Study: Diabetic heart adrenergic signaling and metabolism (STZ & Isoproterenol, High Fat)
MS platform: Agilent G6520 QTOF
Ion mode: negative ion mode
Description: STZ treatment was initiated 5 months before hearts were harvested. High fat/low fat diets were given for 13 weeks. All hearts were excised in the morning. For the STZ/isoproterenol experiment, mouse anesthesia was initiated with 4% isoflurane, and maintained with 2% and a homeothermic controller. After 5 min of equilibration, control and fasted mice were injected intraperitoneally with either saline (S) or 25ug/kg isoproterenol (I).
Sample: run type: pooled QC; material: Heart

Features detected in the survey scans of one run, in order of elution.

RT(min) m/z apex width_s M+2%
31.16 747.726 8.2e2 11 -
31.18 723.476 1.7e3 62 -
31.18 778.506 9.1e2 4 -
31.20 233.035 9.4e2 11 -
31.20 779.472 9.1e2 22 -
31.21 479.158 9.6e2 32 -
31.25 841.936 1.7e3 347 -
31.25 809.546 1.0e3 40 -
31.26 759.540 1.6e3 116 -
31.26 727.518 9.8e2 106 -
31.28 769.501 1.6e3 121 -
31.28 285.087 8.7e2 9 -
31.28 1121.981 8.5e2 152 -
31.31 911.530 1.2e3 80 -
31.31 823.539 8.7e2 28 -
31.31 711.916 8.3e2 59 -
31.35 768.501 3.1e3 140 -
31.35 442.116 1.0e3 37 -
31.35 479.161 8.6e2 11 -
31.36 770.506 1.5e3 102 -
31.36 194.927 9.0e2 26 -
31.38 838.525 1.5e3 139 -
31.38 465.107 1.1e3 7 -
31.40 778.502 8.3e2 13 -
31.41 889.540 3.0e3 94 -
31.41 282.238 9.2e2 75 -
31.43 732.496 1.4e3 33 -
31.43 656.550 9.7e2 123 -
31.43 233.031 9.4e2 17 -
31.45 592.844 1.1e3 47 -
31.45 227.189 1.1e3 87 -
31.48 796.520 3.7e3 150 -
31.50 819.559 3.8e3 163 -
31.50 865.545 9.0e2 22 -
31.51 208.060 1.1e3 46 -
31.53 866.536 9.3e2 19 -
31.55 805.453 1.3e3 52 -
31.56 755.461 1.5e3 136 -
31.56 777.499 8.8e2 25 -
31.58 958.202 9.4e2 10 -
31.58 275.092 8.9e2 54 -
31.63 866.544 8.9e2 12 -
31.65 695.437 1.0e3 150 -
31.66 601.212 8.7e2 67 -
31.68 289.045 9.9e2 17 -
31.68 136.927 9.6e2 98 -
31.70 327.218 2.0e3 73 -
31.70 848.534 1.9e3 19 -
31.70 303.218 1.0e3 51 -
31.73 465.107 1.1e3 24 -
31.78 232.911 8.2e2 37 -
31.79 849.532 8.4e2 17 -
31.83 804.445 1.9e3 67 -
31.83 728.508 1.0e3 33 -
31.84 751.499 1.0e3 26 -
31.84 1024.328 9.7e2 53 -
31.88 744.526 1.2e3 131 -
31.91 248.960 1.2e3 29 -
31.91 745.463 1.0e3 4 -
31.91 479.155 9.2e2 32 -
31.91 289.047 8.9e2 9 -
31.93 592.841 1.1e3 49 -
31.93 407.143 1.0e3 12 -
31.93 733.493 8.2e2 12 -
31.94 804.452 1.7e3 7 -
31.94 257.911 1.1e3 35 -
31.96 1025.325 9.8e2 86 -
31.96 747.717 8.3e2 12 -
31.98 1023.324 1.3e3 60 -
32.01 303.216 1.2e3 8 -
32.01 247.032 1.0e3 22 -
32.03 834.507 1.1e3 40 -
32.04 830.464 1.6e3 72 -
32.06 805.454 1.2e3 16 -
32.08 289.043 8.4e2 18 -
32.09 670.554 9.8e2 83 -
32.09 592.847 8.7e2 10 -
32.14 407.139 1.2e3 137 -
32.14 745.453 1.0e3 6 -
32.16 275.095 8.9e2 24 -
32.19 256.223 1.3e3 192 -
32.21 465.114 1.2e3 23 -
32.23 797.518 1.6e3 124 -
32.23 831.467 9.6e2 76 -
32.24 804.456 9.8e2 8 -
32.24 285.211 8.4e2 12 -
32.26 211.067 1.6e3 51 -
32.28 285.085 1.2e3 143 -
32.29 900.538 1.2e3 94 -
32.29 593.548 1.1e3 114 -
32.31 991.918 9.4e2 230 -
32.31 391.269 9.0e2 58 -
32.34 854.532 8.5e2 56 -
32.36 479.157 9.5e2 36 -
32.38 728.503 1.1e3 53 -
32.38 253.206 8.4e2 5 -
32.39 701.480 1.0e3 30 -
32.41 233.031 1.0e3 28 -
32.42 727.508 9.9e2 9 -
32.44 745.466 1.2e3 11 -
32.44 798.502 8.5e2 27 -
32.46 830.466 1.1e3 16 88
32.46 849.526 9.8e2 38 -
32.46 802.523 8.9e2 84 -
32.47 899.535 2.0e3 105 -
32.47 809.553 1.7e3 124 -
32.49 699.471 3.7e3 228 -
32.49 465.111 1.2e3 48 -
32.52 759.534 1.2e3 29 -
32.52 854.549 8.4e2 56 -
32.54 777.499 4.5e3 47 -
32.54 841.545 1.3e3 147 -
32.56 701.473 1.1e3 15 -
32.57 873.561 1.4e3 99 -
32.57 303.218 1.1e3 32 -
32.57 781.474 1.0e3 27 -
32.59 742.501 1.4e3 53 -
32.62 789.506 8.3e2 44 -
32.64 754.496 8.2e2 7 -
32.71 873.570 1.2e3 8 -
32.72 289.045 9.5e2 48 -
32.72 825.516 8.7e2 43 -
32.74 745.457 1.7e3 47 -
32.74 275.093 9.4e2 71 -
32.76 208.060 9.6e2 25 -
32.81 808.550 3.5e3 131 -
32.81 770.525 1.3e3 24 -
32.81 407.140 1.1e3 52 -
32.81 759.522 9.9e2 23 -
32.82 479.156 8.9e2 15 -
32.84 872.559 4.1e3 150 -
32.84 751.505 1.6e3 97 -
32.84 211.070 1.5e3 13 -
32.86 787.502 2.9e3 112 -
32.86 840.542 2.4e3 150 -
32.87 701.472 9.8e2 7 -
32.87 253.203 9.8e2 29 -
32.91 636.187 8.6e2 46 -
32.94 442.116 1.2e3 82 -
32.94 701.487 9.8e2 9 -
32.94 208.059 9.6e2 105 -
32.94 753.467 8.4e2 9 -
32.96 824.520 2.0e3 107 -
32.96 898.577 8.5e2 46 -
32.99 303.219 1.3e3 39 -
33.02 592.544 2.0e3 145 -
33.02 701.480 1.1e3 18 -
33.04 778.527 1.3e3 79 -
33.07 750.502 4.2e3 94 -
33.09 842.534 8.8e2 49 -
33.10 728.511 9.3e2 22 -
33.10 779.516 8.6e2 11 -
33.12 656.548 1.2e3 81 -
33.12 232.990 9.5e2 25 -
33.12 767.511 9.1e2 31 -
33.14 233.033 8.3e2 8 -
33.17 700.492 1.8e3 55 -
33.17 112.044 9.6e2 47 -
33.19 753.487 8.4e2 21 -
33.20 285.085 1.4e3 108 -
33.25 913.549 2.0e3 81 -
33.27 407.144 8.8e2 23 -
33.27 282.237 8.3e2 25 -
33.29 810.517 9.7e2 27 -
33.30 842.520 9.7e2 12 -
33.30 289.044 9.4e2 42 -
33.32 848.549 4.4e3 101 -
33.32 329.235 1.3e3 22 -
33.32 465.108 1.1e3 28 -
33.35 727.506 1.8e3 69 -
33.35 809.547 1.2e3 12 -
33.39 479.157 8.2e2 34 -
33.40 745.451 9.1e2 18 -
33.44 849.546 1.5e3 59 -
33.44 841.527 8.8e2 12 -
33.44 136.928 8.4e2 17 -
33.45 651.448 1.3e3 19 -
33.45 751.514 1.2e3 8 -
33.45 603.938 9.5e2 12 -
33.45 684.572 8.5e2 45 -
33.47 755.499 9.6e2 19 -
33.47 711.914 8.5e2 30 -
33.49 784.554 4.0e3 70 -
33.49 842.515 1.1e3 23 -
33.52 867.534 9.6e2 51 -
33.52 753.494 8.1e2 8 -
33.54 771.541 9.9e2 51 -
33.55 817.547 1.6e3 79 -
33.55 637.185 9.3e2 84 -
33.59 726.501 4.5e3 87 -
33.59 785.557 2.2e3 61 -
33.59 770.539 1.9e3 80 -
33.59 752.503 1.4e3 57 -
33.60 592.340 1.3e3 27 -
33.60 804.543 9.7e2 28 -
33.62 721.453 1.9e3 64 -
33.62 746.484 1.1e3 39 -
33.64 758.487 1.4e3 46 -
33.67 866.536 1.8e3 100 -
33.67 754.511 1.6e3 73 -
